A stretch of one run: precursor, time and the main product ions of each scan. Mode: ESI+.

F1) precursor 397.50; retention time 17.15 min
55.054	9
57.070	14
59.061	100
65.039	5
67.054	8
69.070	8
70.029	4
71.086	9
79.059	8
80.955	14
81.077	7
82.952	5
83.093	4
85.108	5
89.066	17
91.059	9
95.090	6
107.050	13
107.968	5
109.101	5
113.034	7
114.091	5
128.953	6
132.003	14
133.086	12
149.023	4
149.060	9
181.086	11
195.123	6
244.093	9
284.085	11
299.061	5
318.300	9
347.119	6
363.309	5
385.292	5

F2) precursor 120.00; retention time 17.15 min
50.015	16
51.023	12
53.002	15
53.039	24
55.018	12
55.054	21
56.050	5
58.029	14
58.065	49
59.049	79
59.073	36
60.045	23
62.929	12
63.023	5
64.927	5
65.039	100
67.054	14
69.034	8
69.070	17
74.015	6
77.041	5
79.059	25
81.077	9
91.059	20
93.038	18
93.074	5
95.053	26
95.065	9
98.987	20
100.079	32
105.046	23
105.071	7
107.050	48
111.044	15
112.099	7
118.086	26

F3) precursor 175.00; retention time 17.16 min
50.015	8
51.023	16
53.002	8
53.039	12
55.055	6
62.015	4
62.929	12
63.023	35
64.031	6
64.927	5
65.039	64
77.041	5
79.059	15
81.077	5
91.059	8
92.031	6
93.038	11
95.053	15
95.090	5
105.035	8
105.046	13
107.050	12
111.044	10
113.034	5
118.086	5
121.028	56
121.039	35
122.032	5
133.028	25
135.044	32
138.993	17
140.991	7
149.023	100
150.027	9
163.039	63
164.042	7

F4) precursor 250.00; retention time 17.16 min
55.055	3
57.070	6
65.039	11
67.054	3
69.070	3
69.992	76
70.029	30
71.086	2
79.059	3
81.077	3
88.082	2
91.059	5
95.090	4
107.087	2
109.101	3
113.034	100
114.038	5
115.054	3
149.023	39
150.027	3
156.040	8
182.056	48
183.060	4
200.066	65
201.070	5
226.082	6
244.093	97
245.096	10

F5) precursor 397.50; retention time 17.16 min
55.055	10
57.070	15
59.061	100
65.039	5
67.054	8
69.070	9
69.992	4
70.029	5
71.086	9
79.059	8
80.955	15
81.077	7
82.952	5
83.093	5
85.108	5
89.066	17
91.059	9
95.090	6
107.050	12
107.968	6
109.101	6
113.034	8
114.091	6
128.953	6
132.003	16
133.086	11
149.023	5
149.060	8
181.086	9
195.123	5
244.093	11
284.085	11
318.300	6
347.120	6
363.310	4
385.292	5

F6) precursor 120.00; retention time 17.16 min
50.015	17
51.023	12
53.002	14
53.039	19
55.018	10
55.054	21
56.050	6
58.029	16
58.065	54
59.049	55
59.061	12
59.073	42
60.045	20
62.015	5
62.929	17
63.023	5
64.927	9
65.039	100
67.054	15
69.034	7
69.070	14
74.015	6
79.059	20
81.077	10
91.059	21
93.038	16
95.053	21
95.065	11
98.987	21
100.079	29
105.046	18
105.071	6
107.050	38
111.044	14
112.099	8
118.086	32

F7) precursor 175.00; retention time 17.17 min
50.015	8
51.023	16
53.002	7
53.039	12
55.054	6
62.015	5
62.929	12
63.023	35
64.031	6
64.927	7
65.039	63
77.041	5
79.059	14
81.077	6
91.059	8
92.031	7
93.038	12
93.074	4
95.053	14
105.035	8
105.046	13
107.050	10
111.044	9
113.034	4
118.086	6
121.028	56
121.039	35
122.032	4
133.028	25
135.044	32
138.993	15
140.991	8
149.023	100
150.027	9
163.039	65
164.042	6

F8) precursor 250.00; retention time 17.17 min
55.054	3
57.070	6
65.039	11
67.054	3
69.070	3
69.992	79
70.029	32
79.059	3
81.077	4
83.093	2
88.082	2
91.059	5
95.090	4
109.101	3
113.034	100
114.038	5
115.054	3
149.023	38
150.027	3
156.040	8
182.056	49
183.060	3
200.066	67
201.070	4
226.082	7
244.092	97
245.096	9

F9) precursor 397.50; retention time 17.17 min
55.054	10
57.070	14
59.061	100
65.039	6
67.054	8
69.070	9
70.029	6
71.086	9
79.059	8
80.955	14
81.077	8
82.952	5
83.093	5
85.108	5
89.066	17
91.059	9
95.090	6
105.071	4
107.050	9
107.968	5
109.101	5
113.034	8
114.091	5
128.953	6
132.003	14
133.086	12
149.023	6
149.060	6
181.086	6
193.049	5
195.123	5
244.093	12
284.085	11
318.300	5
347.119	6
385.292	5

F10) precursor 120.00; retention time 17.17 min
50.015	13
51.023	10
53.002	13
53.039	17
55.018	8
55.054	22
58.029	16
58.065	59
59.049	65
59.061	13
59.073	40
60.045	22
62.929	17
63.023	5
64.927	8
65.039	100
67.054	15
68.050	5
69.034	8
69.070	16
74.015	6
79.059	21
81.077	10
91.059	25
93.038	19
93.074	5
95.053	20
95.065	11
98.987	22
100.079	35
105.046	17
105.071	7
107.050	26
111.044	15
112.099	8
118.086	33

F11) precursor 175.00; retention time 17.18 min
50.015	7
51.023	14
53.002	7
53.039	11
55.054	5
62.015	5
62.929	12
63.023	33
64.031	6
64.927	6
65.039	62
67.054	5
77.041	5
79.059	13
81.077	5
91.059	7
92.031	6
93.038	12
95.053	16
95.090	5
105.035	8
105.046	13
107.050	6
111.044	9
113.034	5
118.086	6
121.028	56
121.039	36
133.028	24
135.044	31
138.993	18
140.991	8
149.023	100
150.027	10
163.039	62
164.042	6

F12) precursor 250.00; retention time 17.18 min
55.054	3
57.070	5
65.039	9
67.054	3
69.070	2
69.992	79
70.029	31
79.059	3
81.077	3
91.059	4
95.090	3
109.101	3
113.034	100
114.038	4
115.054	2
149.023	30
150.027	2
156.040	9
182.056	49
183.059	4
200.066	65
201.070	5
226.082	6
244.092	97
245.096	10

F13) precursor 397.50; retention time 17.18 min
55.054	10
57.070	14
59.061	100
65.039	6
67.054	8
69.070	8
69.992	4
70.029	6
71.086	8
79.059	7
80.955	13
81.077	7
82.952	5
83.093	4
85.108	5
89.066	16
91.059	9
93.074	4
95.090	6
97.104	4
107.050	7
107.968	5
109.101	5
113.034	8
114.091	5
128.953	5
132.003	13
133.086	11
149.023	7
149.060	4
193.049	6
195.123	4
244.093	12
284.085	10
318.300	4
347.119	6

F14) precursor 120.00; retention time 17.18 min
50.015	11
51.023	8
53.002	15
53.039	15
55.018	9
55.055	23
58.029	15
58.065	54
59.049	84
59.061	11
59.073	38
60.045	23
62.929	11
63.023	5
64.927	6
65.039	100
67.054	15
68.050	5
69.034	7
69.070	18
74.015	6
79.059	21
81.077	10
91.059	23
93.038	19
93.074	5
95.053	17
95.065	10
98.987	22
100.079	34
105.046	14
105.071	7
107.050	24
111.044	14
112.099	10
118.086	32

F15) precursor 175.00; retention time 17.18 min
50.015	8
51.023	15
53.002	7
53.039	11
55.054	5
62.929	12
63.023	34
64.031	6
64.927	6
65.039	64
67.054	6
77.041	4
79.059	14
81.077	6
91.059	7
92.031	6
93.038	11
93.074	4
95.053	14
95.090	5
105.035	7
105.046	13
107.050	6
111.044	9
113.034	6
118.086	5
121.028	57
121.039	33
133.028	24
135.044	32
138.993	14
140.991	6
149.023	100
150.027	8
163.039	62
164.042	6

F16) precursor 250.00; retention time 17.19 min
55.055	3
57.070	4
65.039	8
67.054	3
69.070	2
69.992	78
70.029	31
79.059	3
81.077	3
91.059	4
95.090	3
109.101	2
113.034	100
114.038	4
115.054	3
149.023	28
150.027	3
156.040	8
182.056	47
183.060	3
200.066	63
201.070	4
226.082	6
244.093	94
245.096	9

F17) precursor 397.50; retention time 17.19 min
55.054	8
57.070	12
59.061	100
65.039	7
67.054	8
69.070	8
69.992	5
70.029	7
71.086	9
79.059	7
80.955	14
81.077	8
82.952	4
83.093	4
85.108	5
89.066	17
91.059	9
95.090	7
107.050	6
107.968	4
109.101	5
113.034	9
114.091	5
128.953	5
132.003	14
133.086	13
149.023	9
149.060	4
177.112	5
193.049	12
195.123	5
239.149	4
244.093	18
284.085	10
347.119	7
371.162	4

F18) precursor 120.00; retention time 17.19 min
50.015	13
51.023	9
53.002	15
53.039	12
55.018	8
55.054	25
56.050	6
58.029	15
58.065	57
59.049	74
59.061	12
59.073	44
60.045	22
62.929	18
64.927	9
65.039	100
67.054	16
68.049	5
69.034	8
69.070	17
74.015	6
79.059	20
81.077	11
91.059	21
93.038	17
93.074	6
95.053	15
95.065	12
98.987	22
100.079	36
105.046	16
105.071	8
107.050	18
111.044	15
112.099	9
118.086	32

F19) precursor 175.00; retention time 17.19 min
50.015	6
51.023	13
53.002	7
53.039	11
55.054	6
62.929	9
63.023	30
64.031	5
65.039	61
70.029	5
79.059	14
81.077	5
91.059	6
92.031	6
93.038	11
93.074	5
95.053	14
95.090	4
105.035	8
105.046	13
105.071	4
107.050	5
111.044	10
113.034	6
118.086	6
121.028	53
121.039	33
122.032	4
133.028	23
135.044	32
138.993	13
140.991	5
149.023	100
150.027	8
163.039	61
164.042	7

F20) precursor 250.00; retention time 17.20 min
55.054	3
57.070	4
65.039	8
67.054	2
69.992	76
70.029	29
79.059	2
81.077	3
91.059	4
95.090	3
109.101	2
113.034	100
114.038	4
115.054	2
149.023	27
150.027	3
156.040	9
182.056	51
183.060	4
200.066	65
201.070	5
226.082	7
244.092	100
245.096	10

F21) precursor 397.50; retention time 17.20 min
55.054	10
57.070	13
59.061	100
65.039	10
67.054	8
69.070	8
69.992	6
70.029	8
71.086	9
79.059	8
80.955	13
81.077	8
83.093	4
85.108	5
89.066	18
91.059	10
95.090	7
107.050	6
107.968	5
109.101	5
113.034	12
114.091	6
128.953	4
132.003	15
133.086	13
149.023	12
177.112	5
193.049	18
195.123	5
239.149	4
244.092	26
284.085	10
344.029	4
347.119	7
371.162	7
392.108	5

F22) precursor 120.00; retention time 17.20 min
50.015	13
51.023	8
53.002	14
53.039	13
55.018	7
55.054	24
56.050	6
58.029	18
58.065	59
59.049	79
59.061	11
59.073	47
60.045	22
62.929	18
63.023	5
64.927	10
65.039	100
67.054	16
69.034	9
69.070	17
70.065	5
74.015	6
79.059	19
81.077	10
91.059	21
93.038	16
95.053	14
95.065	14
98.987	23
100.079	42
105.046	12
105.071	7
107.050	13
111.044	14
112.099	10
118.086	31

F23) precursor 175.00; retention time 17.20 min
50.015	7
51.023	13
53.002	7
53.039	12
55.055	5
62.929	16
63.023	32
64.031	7
64.927	7
65.039	60
67.054	5
79.059	14
81.077	6
91.059	8
92.031	6
93.038	12
95.053	14
95.090	5
105.035	8
105.046	13
105.071	5
107.050	5
111.044	10
113.034	8
118.086	7
121.028	55
121.039	34
131.085	5
133.028	23
135.044	32
138.993	20
140.991	10
149.023	100
150.027	9
163.039	63
164.042	7

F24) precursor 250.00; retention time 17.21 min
55.054	2
57.070	3
65.039	7
67.054	2
69.070	2
69.992	75
70.029	29
79.059	2
81.077	2
83.093	2
91.059	4
95.090	2
109.101	2
113.034	100
114.038	4
115.054	2
149.023	26
150.027	2
156.040	8
182.056	49
183.059	4
200.066	65
201.070	5
226.082	7
244.092	96
245.096	10

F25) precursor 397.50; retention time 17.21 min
55.054	10
57.070	12
59.061	100
65.039	12
67.054	9
69.070	9
69.992	7
70.029	10
71.086	9
79.059	8
80.955	10
81.077	8
83.093	4
85.108	6
89.066	18
91.059	10
95.090	7
107.050	6
109.101	5
113.034	14
114.091	7
128.953	4
132.003	12
133.086	14
149.023	16
149.034	6
177.112	5
182.056	4
193.049	25
195.123	4
239.149	4
244.092	29
284.085	8
347.119	7
371.162	8
392.108	6

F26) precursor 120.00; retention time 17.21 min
50.015	11
51.023	9
53.002	13
53.039	15
55.018	8
55.054	27
56.050	7
58.029	18
58.065	61
59.049	75
59.061	12
59.073	47
60.045	24
62.929	27
63.023	5
64.927	12
65.039	100
67.054	19
69.033	9
69.070	20
74.015	7
79.059	20
81.077	10
91.059	23
93.038	15
95.053	15
95.065	13
98.987	25
100.079	38
105.046	11
105.071	8
107.050	12
111.044	14
112.099	9
114.091	5
118.086	33

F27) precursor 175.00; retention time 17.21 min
50.015	8
51.023	16
53.002	9
53.039	12
55.054	7
62.929	17
63.023	36
64.031	6
64.927	8
65.039	71
67.054	7
70.029	6
79.059	17
81.077	6
91.059	9
92.031	6
93.038	13
93.074	5
95.053	17
105.035	9
105.046	14
105.071	5
111.044	11
113.034	9
118.086	6
121.028	56
121.039	37
131.085	6
133.028	24
135.044	32
138.993	19
140.991	8
149.023	100
150.027	8
163.039	64
164.042	6

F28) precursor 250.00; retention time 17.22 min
55.054	3
57.070	4
65.039	8
69.070	3
69.992	78
70.029	31
71.085	2
79.059	2
81.077	3
83.093	2
91.059	4
95.090	3
109.101	2
113.034	100
114.038	5
115.054	2
149.023	24
150.026	2
156.040	8
182.056	50
183.060	4
200.066	68
201.070	5
226.082	6
244.092	95
245.096	10

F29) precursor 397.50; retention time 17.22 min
55.054	9
57.070	12
59.061	100
65.039	14
67.054	7
69.070	7
69.992	7
70.029	10
71.086	8
79.059	7
80.955	8
81.077	6
83.093	4
85.108	4
89.066	14
91.059	8
95.090	5
98.987	3
105.071	3
107.050	5
109.101	4
113.034	13
114.091	5
132.003	8
133.086	11
149.023	15
149.034	7
177.112	4
182.056	4
193.049	24
239.149	4
244.093	27
284.085	5
347.119	5
371.162	6
392.108	5

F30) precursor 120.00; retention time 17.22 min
50.015	12
51.023	12
53.002	16
53.039	14
55.018	8
55.054	28
56.050	6
58.029	19
58.065	57
59.049	70
59.061	12
59.073	43
60.045	22
62.929	16
64.927	9
65.039	100
67.054	22
69.034	9
69.070	16
71.049	6
79.059	20
81.077	11
91.059	26
93.038	17
93.074	7
95.053	14
95.065	13
98.987	23
100.079	42
105.046	12
105.071	8
107.050	10
111.044	13
112.099	10
114.091	7
118.086	35

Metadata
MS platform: Q Exactive HF-X
This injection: run type: standard; extract: water (water-soluble organic compounds); material: retention time index standard mix
Study: MCOH LC-Orbitrap HRMS ESI+ WSOC Dataset
Repository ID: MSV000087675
